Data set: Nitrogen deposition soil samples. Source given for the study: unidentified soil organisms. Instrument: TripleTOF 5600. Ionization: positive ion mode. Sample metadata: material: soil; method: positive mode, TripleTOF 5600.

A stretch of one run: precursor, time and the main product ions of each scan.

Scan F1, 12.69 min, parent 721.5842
384.3294 40
385.3285 76
386.3430 60
402.3368 20
403.3529 61
403.3668 27
668.6000 406
686.6049 66
686.6181 27
703.6994 72
704.6144 161
704.6508 40
704.6758 63
721.5789 999

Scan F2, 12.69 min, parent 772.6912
88.1116 147
384.3141 154
401.3444 157
401.3689 235
414.3709 239
431.3985 163
665.6197 135
687.6210 205
695.6287 999
695.6572 792
704.6552 208
713.6560 419
721.5620 140
772.6996 654

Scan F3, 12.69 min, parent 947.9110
381.3840 59
383.4005 57
647.6439 813
929.8980 145
947.9078 999

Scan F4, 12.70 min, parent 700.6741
105.0717 41
355.2984 45
384.3246 360
386.3399 100
400.3557 73
401.3524 312
641.5999 65
665.5942 999
683.6229 315

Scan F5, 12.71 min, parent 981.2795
281.0414 498
282.0490 187
355.0695 839
355.2901 210
384.3173 691
384.3513 327
401.3611 520
429.0869 999
430.0937 385
665.6196 383
681.5767 194
681.6025 581
723.6179 299
981.2855 814

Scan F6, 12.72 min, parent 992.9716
647.6473 579
929.8952 83
947.9019 999
948.9126 54

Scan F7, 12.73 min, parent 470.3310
45.0406 44
57.0735 49
71.0833 151
80.0510 999
80.9438 59
87.0484 84
89.0637 146
109.0992 85
117.0908 79
133.0901 225
149.0292 60
175.1342 65
453.3440 520

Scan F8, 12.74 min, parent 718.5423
355.2988 40
384.3256 352
401.3523 311
665.5963 999
683.6073 222
701.6190 485

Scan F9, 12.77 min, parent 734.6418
384.3315 207
399.3333 203
400.3224 132
401.3498 332
417.3469 361
663.5804 311
663.6088 240
667.6026 517
681.5944 999
699.5925 413
703.6047 218
717.3267 140
717.5903 330
717.6245 564

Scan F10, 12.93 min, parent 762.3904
373.1921 79
384.3271 89
385.3294 184
386.3328 112
401.3506 86
402.3563 139
403.3594 98
665.6077 88
666.5991 209
667.6047 999
684.6085 76
685.6140 187
703.6245 494
745.3690 252

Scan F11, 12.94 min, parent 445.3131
73.0296 32
195.0363 26
445.3105 999

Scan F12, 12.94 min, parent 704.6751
384.3300 81
385.3309 242
386.3376 323
387.3417 215
388.3465 115
402.3561 162
403.3596 229
404.3650 163
641.5814 81
668.6119 716
669.6152 999
686.6282 81
687.4894 103
687.6313 400

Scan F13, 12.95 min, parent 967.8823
384.3253 252
386.3382 43
401.3530 283
665.5952 984
667.6099 208
683.6064 123
949.8691 165
967.8760 999

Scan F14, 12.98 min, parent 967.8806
384.3269 255
401.3546 301
665.5978 999
667.6126 70
683.6052 129
949.8646 148
967.8799 923

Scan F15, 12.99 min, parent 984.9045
384.3271 201
401.3532 267
665.5967 915
666.6004 168
667.6111 63
683.6020 131
949.8591 172
966.8734 45
967.8804 999

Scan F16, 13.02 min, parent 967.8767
384.3268 233
401.3521 274
665.5964 999
667.6179 71
683.6086 148
949.8584 193
967.8766 922

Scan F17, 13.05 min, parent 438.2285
91.0554 316
105.0695 289
107.0519 188
107.9712 157
131.0526 115
133.0633 544
163.0767 359
181.0908 419
353.1352 999
438.2329 169

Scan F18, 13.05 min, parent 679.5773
100.1164 9
607.3829 53
643.5789 12
643.6058 27
643.6331 108
661.6264 203
679.5771 999

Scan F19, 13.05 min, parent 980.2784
147.0669 37
207.0313 36
221.0878 87
281.0528 181
295.1061 69
299.0575 29
341.0198 82
355.0706 197
369.1172 36
415.0392 58
429.0893 311
503.1031 182
963.8665 29
980.2822 999

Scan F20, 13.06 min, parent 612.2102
133.0647 347
147.0797 161
163.0750 350
221.0839 258
223.0777 201
223.1342 272
267.0007 339
268.9979 290
281.0523 236
283.0496 277
355.0710 578
356.0722 451
357.0685 999
595.3333 198

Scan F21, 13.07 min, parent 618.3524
80.0482 52
89.0652 165
100.1119 175
129.0542 198
201.1067 248
201.1158 165
335.1308 213
401.2149 175
601.3188 999
618.3571 940

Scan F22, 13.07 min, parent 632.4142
377.3096 999
377.3261 250
381.2790 502

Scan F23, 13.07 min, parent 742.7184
384.3293 317
386.3364 683
386.3616 158
403.3650 206
414.3741 599
431.3997 316
647.6390 479
665.6147 521
683.5929 106
683.6245 94
683.6475 456
697.6327 424
697.6711 743
742.7236 999

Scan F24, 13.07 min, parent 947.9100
364.3584 34
381.3863 85
645.6263 652
647.6458 68
663.6437 106
929.8888 80
929.9143 80
947.9086 999

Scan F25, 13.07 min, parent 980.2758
221.0833 108
281.0514 230
295.1068 47
341.0197 108
355.0717 228
381.3827 36
415.0499 60
429.0895 199
503.1050 154
645.6137 94
645.6295 56
929.9003 58
947.9388 35
980.2788 999

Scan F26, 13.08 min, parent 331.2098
91.0539 281
105.0699 445
106.0729 334
107.0492 392
108.0520 146
121.0650 203
132.0534 153
133.0630 629
134.0672 490
145.0638 160
163.0755 348
164.0789 307
190.0969 205
331.2089 999

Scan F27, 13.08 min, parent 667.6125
100.1139 58
105.0712 69
366.3772 82
367.3709 194
382.3775 90
383.4044 120
384.3242 102
384.4064 72
385.4039 145
386.3397 428
401.3418 55
401.3653 92
649.6490 999
667.6180 642

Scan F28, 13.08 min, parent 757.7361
281.0506 281
341.0235 235
386.3385 138
387.3433 237
403.3724 121
414.3716 293
415.0324 109
429.0924 194
431.3860 125
432.4103 111
503.0940 128
503.1277 120
698.6641 999
757.7266 858

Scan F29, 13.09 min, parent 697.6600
105.0701 135
122.0925 67
381.3731 106
386.3351 721
403.3613 95
403.3820 143
414.3528 55
414.3752 673
431.3988 246
620.5912 67
620.6151 110
643.6132 300
661.6197 87
697.6523 999

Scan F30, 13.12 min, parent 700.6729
355.2997 48
384.3275 467
401.3541 291
664.5878 53
665.5980 999
683.6100 263

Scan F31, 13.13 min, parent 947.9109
381.3843 89
645.6262 665
647.6510 46
663.6440 125
929.8994 74
947.9095 999

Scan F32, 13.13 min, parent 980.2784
221.0846 59
281.0518 197
295.1063 36
341.0182 101
355.0690 162
369.1256 28
381.3876 23
415.0403 47
429.0922 201
503.1070 160
503.1395 23
645.6318 62
947.8940 24
980.2758 999

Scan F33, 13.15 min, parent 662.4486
73.0291 859
80.0472 899
178.1582 447
247.2119 527
291.2386 572
335.2616 614
395.1929 999

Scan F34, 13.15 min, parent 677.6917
100.1137 42
117.1443 8
366.3730 64
383.3990 128
394.4058 37
394.4207 18
411.4372 183
593.3703 23
642.5915 23
677.6838 999

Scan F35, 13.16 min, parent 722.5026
291.2328 131
381.3799 109
383.3953 245
387.3500 82
411.4326 99
551.3278 147
645.6360 159
669.6199 117
677.6895 542
677.7368 127
705.4703 157
705.5224 194
705.6193 157
722.5129 999

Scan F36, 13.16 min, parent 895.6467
116.9667 80
195.0350 821
384.3107 33
384.3307 44
401.3450 60
665.5969 551
683.5980 259
701.6239 341
701.6481 112
725.6035 61
895.6570 999

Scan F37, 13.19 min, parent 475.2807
74.0993 105
353.1390 86
386.1904 120
396.3108 487
429.2772 63
429.2977 190
429.3101 63
475.2794 999

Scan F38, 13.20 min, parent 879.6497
116.9669 132
152.9891 47
195.0359 999
602.5317 56
667.5862 59
667.6321 217
685.6188 140
685.6498 280
809.4785 44

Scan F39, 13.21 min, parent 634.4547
89.0621 152
100.1072 190
133.0884 273
177.1144 290
219.1208 112
221.1393 84
247.1935 179
291.2426 210
335.2602 416
491.2807 462
595.3984 185
617.4224 941
617.4619 376
634.4622 999

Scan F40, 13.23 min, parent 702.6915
355.2986 50
384.3248 354
385.3289 367
386.3400 272
401.3518 264
402.3557 237
403.3672 111
666.5980 999
667.6097 595
684.6087 182
685.6205 213

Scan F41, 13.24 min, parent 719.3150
384.3280 149
385.3256 153
401.3528 160
402.3508 253
665.5889 62
665.6077 47
666.6003 999
684.6052 241
702.6188 456
719.3152 79

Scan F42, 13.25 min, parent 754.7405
74.0972 62
364.3697 103
384.3270 70
645.5980 137
645.6319 999
663.6081 208
663.6299 69
663.6493 92
666.5908 139
666.6141 139
681.6474 932
681.6876 211
719.5919 144
719.6279 361

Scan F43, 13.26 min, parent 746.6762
384.3273 378
401.3521 358
665.5970 999
683.5847 65
683.6091 129
701.6170 442

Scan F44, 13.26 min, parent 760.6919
384.3252 406
401.3527 326
665.5962 999
683.6084 204
701.6151 548
760.6895 186

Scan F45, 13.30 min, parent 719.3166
384.3230 188
385.3286 228
401.3505 149
402.3576 170
665.5914 62
666.5967 999
684.6085 205
702.6195 476
719.3151 59

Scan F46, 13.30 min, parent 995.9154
384.3202 84
401.3555 126
414.3723 133
431.3912 159
693.4359 47
695.6472 992
977.9264 140
995.9050 999

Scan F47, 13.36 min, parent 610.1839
73.0475 80
147.0637 45
221.0824 216
267.0049 225
281.0508 272
326.9686 72
355.0714 999
400.9716 69
415.0402 85
577.1300 59

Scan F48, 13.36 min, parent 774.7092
74.0988 269
384.3066 47
401.3575 322
665.5905 124
665.6066 332
667.5892 42
683.6030 158
693.5983 64
693.6353 234
697.6690 64
701.6110 255
701.6399 214
729.6588 87
774.7037 999

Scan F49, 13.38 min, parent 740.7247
364.3521 57
381.3845 287
551.5063 77
645.6255 999
663.6107 80
663.6381 288
681.6536 831
724.5713 194
724.6027 474
724.6542 105

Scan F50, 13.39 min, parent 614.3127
80.0507 999
89.0569 80
177.1107 113
181.0888 171
222.0872 253
227.2046 576
270.0102 140
283.0479 214
332.2928 155
357.0481 160
357.0641 241
357.0801 160
358.0642 241
557.2536 401

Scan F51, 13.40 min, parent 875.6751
195.0360 198
381.3884 147
645.6299 918
645.6759 55
663.6266 352
681.6470 999

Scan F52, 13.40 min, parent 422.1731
73.0306 290
79.0595 129
83.0509 44
91.0560 139
105.0693 644
107.0497 824
119.0866 53
121.0676 586
133.0656 807
147.0821 999
155.0760 181
163.0786 371
171.0783 127
181.0865 521

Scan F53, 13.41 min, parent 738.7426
74.1043 64
381.3796 364
383.4088 233
395.1874 266
643.6303 76
647.6250 246
647.6397 379
647.6823 76
665.6446 999
665.6962 192
675.6439 232
675.6793 116
680.5704 78
693.6876 353

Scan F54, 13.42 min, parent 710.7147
100.1159 50
381.3806 320
382.3964 224
383.3985 420
637.6404 139
647.6337 768
647.6581 574
665.6514 999
674.6534 119
674.7020 48

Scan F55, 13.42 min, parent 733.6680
384.3278 137
385.3248 362
401.3546 102
402.3466 357
403.3594 115
550.6219 328
666.5996 999
666.6398 279
670.6125 461
684.5992 116
688.6341 167
702.6083 455
716.6174 204
733.6774 241

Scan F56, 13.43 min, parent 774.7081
74.0980 308
384.3275 297
401.3524 272
665.5929 999
683.5827 52
683.6220 236
685.6295 69
693.6187 249
701.6296 568
711.6477 111
729.6511 53

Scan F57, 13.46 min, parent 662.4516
73.0292 42
89.0632 24
133.0859 33
247.2036 30
280.2531 48
283.2578 48
291.2325 84
318.2824 23
335.1270 46
395.1783 38
395.2028 25
563.4454 45
645.4365 69
662.4490 999

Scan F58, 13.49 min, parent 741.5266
100.1122 45
381.3876 122
382.3890 162
494.4936 330
512.5060 226
552.5009 41
645.6342 98
646.6330 999
664.6407 296
681.6433 50
682.6568 750

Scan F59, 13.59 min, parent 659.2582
105.0699 35
358.3111 115
359.3016 37
359.3188 100
375.3313 46
385.3322 63
386.3354 92
387.3495 105
402.3666 37
403.3672 82
641.5731 67
641.5992 186
642.6000 259
659.2618 999

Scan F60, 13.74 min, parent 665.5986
100.1127 58
364.3579 59
366.3733 53
381.3838 200
383.3989 214
384.3286 57
647.6429 999
